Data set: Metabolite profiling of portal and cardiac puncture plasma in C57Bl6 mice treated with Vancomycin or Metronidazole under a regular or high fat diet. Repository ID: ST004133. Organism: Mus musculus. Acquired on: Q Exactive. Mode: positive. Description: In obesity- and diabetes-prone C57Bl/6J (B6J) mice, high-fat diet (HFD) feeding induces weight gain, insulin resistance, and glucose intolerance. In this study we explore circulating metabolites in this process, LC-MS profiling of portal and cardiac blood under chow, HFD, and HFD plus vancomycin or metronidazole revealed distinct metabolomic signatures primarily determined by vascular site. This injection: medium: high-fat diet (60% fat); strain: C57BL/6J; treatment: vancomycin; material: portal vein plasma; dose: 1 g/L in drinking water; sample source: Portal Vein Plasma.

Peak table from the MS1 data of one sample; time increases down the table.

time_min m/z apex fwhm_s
4.26 374.090 1.7e5 7
4.26 166.049 1.6e5 10
4.27 217.103 5.8e5 9
4.27 393.047 3.7e5 46
4.27 713.060 1.7e6 46
4.27 246.078 8.0e5 11
4.27 397.924 2.4e5 8
4.28 130.158 1.0e6 1
4.28 442.057 3.5e5 45
4.28 286.101 2.8e5 11
4.28 338.047 1.7e6 49
4.28 340.044 1.4e6 49
4.28 264.088 6.3e5 9
4.29 446.051 1.1e6 45
4.29 285.045 6.2e5 31
4.29 177.042 5.4e5 31
4.29 214.084 1.7e5 2
4.30 283.048 3.7e5 31
4.30 707.069 1.9e5 44
4.30 711.063 1.5e6 46
4.30 130.158 1.0e6 1
4.30 154.060 5.8e5 10
4.30 179.039 5.2e5 31
4.30 186.075 5.1e5 10
4.31 153.065 2.5e6 7
4.31 715.057 1.4e6 46
4.31 717.054 7.9e5 44
4.31 709.066 7.3e5 46
4.31 138.054 6.6e5 9
4.31 168.065 2.0e5 10
4.31 552.057 1.9e5 28
4.31 389.053 1.9e5 32
4.31 554.053 1.6e5 27
4.31 242.064 2.1e5 9
4.34 286.074 6.8e5 9
4.35 287.042 3.7e5 33
4.36 342.042 5.5e5 49
4.36 279.095 2.1e5 7
4.37 492.360 1.6e5 11
4.38 118.086 4.9e5 5
4.38 553.055 1.7e5 29
4.38 714.058 2.0e5 30
4.39 173.066 7.8e5 7
4.39 285.080 4.8e5 9
4.39 253.163 3.6e5 7
4.39 127.111 3.1e5 13
4.39 181.036 1.9e5 19
4.39 153.040 8.0e5 10
4.39 263.101 3.3e5 12
4.39 463.339 1.8e5 9
4.39 523.114 1.7e5 3
4.41 74.096 2.0e6 15
4.42 93.036 9.8e5 1
4.42 121.071 4.6e5 1
4.42 302.068 2.8e5 13
4.42 74.096 2.3e6 4
4.44 130.158 1.5e6 8
4.44 328.230 2.4e5 7
4.44 93.036 2.4e6 1
4.44 121.071 9.4e5 1
4.45 79.021 4.3e5 45
4.46 274.120 3.4e5 6
4.46 102.066 1.3e6 6
4.47 121.071 1.4e6 2
4.47 474.203 4.3e5 4
4.48 93.036 2.6e6 4
4.48 83.060 3.6e5 10
4.49 214.154 2.2e5 5
4.50 83.060 4.9e5 2
4.51 143.153 1.9e5 20
4.52 144.981 3.6e5 24
4.52 302.068 4.1e5 11
4.53 550.625 2.5e5 3
4.53 102.127 6.5e5 9
4.54 485.353 1.9e5 8
4.55 83.060 5.8e5 3
4.58 176.054 1.6e6 3
4.59 134.044 8.6e5 2
4.59 146.979 2.3e5 23
4.59 79.021 4.5e5 8
4.60 83.060 7.7e5 4
4.61 190.070 1.5e6 8
4.61 158.044 7.3e5 6
4.61 172.059 4.0e5 8
4.61 171.185 2.4e5 19
4.61 220.018 4.5e5 8
4.62 140.106 4.9e5 13
4.62 148.060 1.8e5 8
4.62 137.045 4.6e5 5
4.62 228.106 1.8e5 8
4.63 130.158 2.6e6 11
4.63 118.049 2.8e5 5
4.64 332.328 9.9e5 7
4.64 83.060 6.3e5 1
4.64 145.049 4.3e5 11
4.64 127.038 3.5e5 11
4.64 163.059 2.5e5 9
4.64 706.145 2.5e5 4
4.64 162.075 2.3e5 11
4.64 139.122 2.0e5 15
4.64 304.297 1.6e6 7
4.64 198.096 1.0e6 9
4.64 180.086 5.6e5 9
4.64 285.088 4.8e5 10
4.64 210.096 2.2e5 8
4.64 276.072 2.2e5 8
4.64 76.039 1.9e5 5
4.64 130.049 1.6e6 9
4.64 262.072 2.7e5 25
4.64 122.096 2.2e5 11
4.65 85.028 4.1e5 11
4.65 261.088 3.5e5 28
4.65 228.267 2.2e5 8
4.65 97.028 1.8e5 10
4.65 248.093 4.9e5 2
4.65 368.422 1.7e5 8
4.66 81.016 2.0e6 1
4.66 102.127 8.9e5 8
4.66 262.178 5.6e5 11
4.66 186.221 3.9e5 6
4.66 168.064 3.5e5 5
4.66 531.307 2.5e6 5
4.66 83.060 7.1e5 2
4.66 261.129 3.2e5 5
4.66 250.109 2.2e5 2
4.66 536.262 1.9e5 2
4.66 75.099 1.8e5 18
4.66 240.151 1.7e5 5
4.67 496.269 1.8e6 4
4.68 538.277 9.2e5 2
4.68 126.021 6.6e5 1
4.69 517.327 2.9e6 2
4.69 535.318 1.6e6 1
4.69 515.283 5.1e5 3
4.69 483.294 4.2e5 2
4.69 519.294 2.7e5 1
4.69 361.270 2.1e5 2
4.69 515.311 9.5e5 4
4.69 478.259 6.8e5 2
4.69 497.301 6.5e5 2
4.69 282.277 4.9e5 2
4.69 501.305 4.2e5 2
4.69 339.286 3.9e5 1
4.69 483.273 9.0e5 2
4.69 79.002 8.9e5 2
4.69 168.031 5.3e5 2
4.69 450.263 5.1e5 2
4.70 126.021 2.1e6 2
4.70 514.280 1.9e6 3
4.70 337.271 8.6e5 1
4.70 500.300 6.8e5 3
4.70 558.288 2.1e6 3
4.70 518.330 8.2e5 2
4.71 518.290 8.9e5 3
4.72 639.905 7.1e5 2
4.72 408.250 7.7e5 1
4.73 139.053 7.8e5 4
4.73 157.027 2.6e6 5
4.73 83.015 6.2e5 2
4.74 157.029 2.3e6 4
4.74 408.259 5.0e5 2
4.75 159.038 1.6e6 4
4.75 151.095 9.4e5 2
4.75 160.030 4.8e5 4
4.75 239.147 2.7e6 7
4.76 159.973 1.1e6 4
4.77 256.173 9.3e5 2
4.77 159.971 1.0e6 3
4.77 218.047 8.5e5 6
4.78 101.003 2.4e6 1
4.78 168.064 1.2e6 3
4.78 161.026 9.7e5 2
4.79 151.060 1.3e6 1
4.79 613.276 5.8e5 2
4.79 204.048 3.7e5 3
4.80 195.122 2.2e6 10
4.80 284.204 4.5e5 2
4.81 130.158 8.9e5 3
4.82 639.894 1.0e6 6
4.83 159.914 3.7e5 3
4.85 81.014 1.2e6 5
4.85 639.901 5.5e5 4
4.86 159.973 8.5e5 3
4.86 164.036 2.5e5 5
4.88 391.098 7.4e5 4
4.88 162.075 7.5e5 3
4.89 386.143 6.3e5 1
4.89 137.045 6.0e5 2
4.89 159.975 5.4e5 4
4.89 292.101 1.9e5 2
4.89 204.055 7.6e5 4
4.89 616.170 5.9e5 4
4.89 271.090 5.9e5 2
4.90 145.049 2.4e6 10
4.90 163.059 1.5e6 6
4.90 639.914 3.2e5 3
4.90 85.028 1.8e6 5
4.90 127.038 1.2e6 8
4.90 366.099 5.3e5 2
4.92 539.281 6.3e5 2
